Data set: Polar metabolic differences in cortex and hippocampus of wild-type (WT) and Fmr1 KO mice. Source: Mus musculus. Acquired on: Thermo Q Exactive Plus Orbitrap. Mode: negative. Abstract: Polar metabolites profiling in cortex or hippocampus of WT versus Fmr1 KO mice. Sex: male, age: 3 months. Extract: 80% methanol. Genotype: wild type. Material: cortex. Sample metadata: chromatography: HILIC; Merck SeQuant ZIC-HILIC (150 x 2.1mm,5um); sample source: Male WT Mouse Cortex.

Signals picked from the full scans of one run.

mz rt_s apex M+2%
165.018 497 1.3e5 -
345.989 497 1.2e5 -
125.017 497 1.1e5 -
346.116 497 1.0e5 -
232.082 497 8.8e4 -
259.057 497 7.9e4 -
255.077 497 7.5e4 -
345.842 497 6.7e4 -
186.019 497 5.4e4 -
285.073 497 5.2e4 -
669.341 497 5.1e4 -
426.022 497 3.9e4 -
298.113 497 3.9e5 -
648.286 497 3.8e4 -
139.983 499 3.9e5 -
115.002 499 3.8e5 -
101.071 499 3.4e5 -
82.028 499 1.4e5 -
294.029 499 1.1e5 -
336.106 499 9.5e4 -
143.070 499 9.4e4 -
364.091 499 9.4e4 -
110.035 499 7.7e4 -
107.024 499 7.5e4 -
99.055 499 6.9e4 -
97.149 499 5.5e4 -
189.053 499 5.4e4 -
507.150 499 5.4e4 -
241.012 499 5.3e4 -
154.086 499 5.2e4 -
282.029 499 3.8e4 -
314.088 499 4.2e4 -
356.051 499 4.0e4 -
247.039 500 2.0e5 -
98.023 500 1.6e5 -
277.059 500 1.5e5 -
302.055 500 1.2e5 -
183.040 500 1.0e5 -
249.055 500 9.0e4 -
514.107 500 8.8e4 -
733.210 500 8.1e4 -
346.268 500 6.5e4 -
386.147 500 6.0e4 -
97.039 500 5.9e4 -
258.081 500 5.6e4 -
317.285 500 5.1e4 -
321.083 500 5.0e4 -
298.101 500 4.2e4 -
381.110 500 2.1e5 -
493.053 500 1.4e5 -
167.043 501 3.4e5 -
125.034 501 3.1e5 -
313.113 501 1.7e5 -
102.018 501 1.2e5 -
299.100 501 1.0e5 -
727.156 501 9.6e4 -
113.047 501 7.6e4 -
307.067 501 6.5e4 -
110.999 501 4.5e4 -
254.034 501 4.0e4 -
335.055 501 3.8e4 -
490.151 502 1.4e5 -
298.024 502 1.4e5 -
654.143 502 4.5e4 -
474.069 502 4.4e4 -
316.034 503 3.5e5 -
292.059 503 3.3e5 -
145.069 503 2.5e5 -
99.044 503 2.4e5 -
636.176 503 1.0e5 -
511.161 503 9.9e4 -
372.054 503 9.9e4 -
427.114 503 8.9e4 -
243.062 503 8.1e4 -
162.957 503 7.8e4 -
380.092 503 6.8e4 -
509.026 503 4.2e4 -
618.068 503 3.7e4 -
505.107 503 2.9e5 14
123.961 504 4.2e5 -
123.992 504 4.1e5 -
522.088 504 3.8e5 -
365.135 504 3.5e5 -
101.023 504 3.0e5 -
89.042 504 3.0e5 -
473.066 504 2.3e5 -
84.044 504 1.7e5 -
270.077 504 1.7e5 -
721.101 504 1.6e5 -
145.051 504 1.6e5 -
653.140 504 1.4e5 -
108.011 504 1.4e5 -
145.004 504 1.4e5 -
234.991 504 1.3e5 -
129.054 504 1.1e5 -
281.045 504 8.2e4 -
185.118 504 7.1e4 -
313.072 504 5.5e4 -
423.072 504 4.3e4 -
227.165 504 4.0e4 -
314.019 504 4.0e4 -
314.117 504 3.9e4 -
596.085 504 1.8e5 -
665.069 504 8.6e4 -
423.095 504 7.3e4 -
630.121 506 3.2e5 19
173.081 506 1.9e5 -
113.034 506 1.7e5 -
123.981 506 1.6e5 -
367.052 506 1.3e5 -
365.036 506 1.1e5 -
374.053 506 1.1e5 -
470.061 506 4.4e4 -
373.058 506 4.2e4 -
255.196 506 4.2e4 -
417.061 506 3.9e4 -
71.012 507 3.8e5 -
375.038 507 3.1e5 -
200.056 507 2.7e5 -
253.002 507 2.5e5 -
175.098 507 2.4e5 -
126.030 507 2.0e5 -
175.047 507 1.8e5 -
378.072 507 1.4e5 -
196.028 507 1.4e5 -
189.003 507 1.4e5 -
81.960 507 8.7e4 -
357.027 507 8.6e4 -
220.146 507 4.6e4 -
393.013 507 3.9e4 -
371.083 507 5.6e4 -
175.013 508 3.8e5 -
352.060 508 2.0e5 -
131.034 508 1.5e5 -
521.034 508 1.3e5 -
73.028 508 1.3e5 -
390.048 508 1.1e5 -
273.042 508 6.6e4 -
385.062 508 4.9e4 -
278.998 510 3.0e5 -
175.100 510 2.9e5 -
163.999 510 1.3e5 -
201.021 511 2.8e5 -
876.094 511 1.9e5 -
128.006 511 1.2e5 -
537.007 511 5.0e4 -
396.006 512 1.1e5 -
628.059 512 4.2e4 -
80.964 513 2.9e5 -
668.057 513 2.0e5 -
376.032 513 1.5e5 -
437.020 513 1.4e5 -
250.020 513 1.3e5 -
793.072 513 1.3e5 -
418.027 513 1.2e5 -
278.002 513 9.6e4 -
335.095 513 9.1e4 -
490.093 513 6.7e4 -
362.051 513 6.5e4 -
262.226 513 5.1e4 -
627.065 513 8.2e4 -
503.043 513 7.2e4 -
396.019 513 5.7e4 -
425.054 513 5.2e4 -
543.042 514 4.2e5 18
127.002 514 1.9e5 -
97.149 514 1.5e5 -
375.003 514 1.5e5 -
286.978 514 1.3e5 -
549.063 514 7.1e4 -
233.191 514 5.8e4 -
270.076 514 5.8e4 -
681.121 514 1.5e5 -
646.049 514 4.8e4 -
806.137 515 2.3e5 -
556.106 515 2.1e5 -
322.021 515 1.7e5 -
411.983 515 7.5e4 -
321.130 515 6.5e4 -
484.108 515 5.9e4 -
273.000 516 9.5e4 -
670.053 516 5.8e4 -
306.022 516 4.7e4 -
123.990 517 3.4e5 -
175.098 517 3.1e5 -
548.045 517 6.1e4 -
283.191 517 6.0e4 -
682.119 517 2.1e5 24
558.103 517 4.0e4 -
306.135 517 3.7e4 -
483.106 518 1.6e5 -
350.114 518 1.2e5 -
114.055 518 1.1e5 -
87.044 520 1.2e5 -
301.967 520 6.3e4 -
351.076 520 1.8e5 -
647.160 520 7.3e4 -
95.979 521 1.3e5 -
305.907 521 7.0e4 -
262.087 521 6.2e4 -
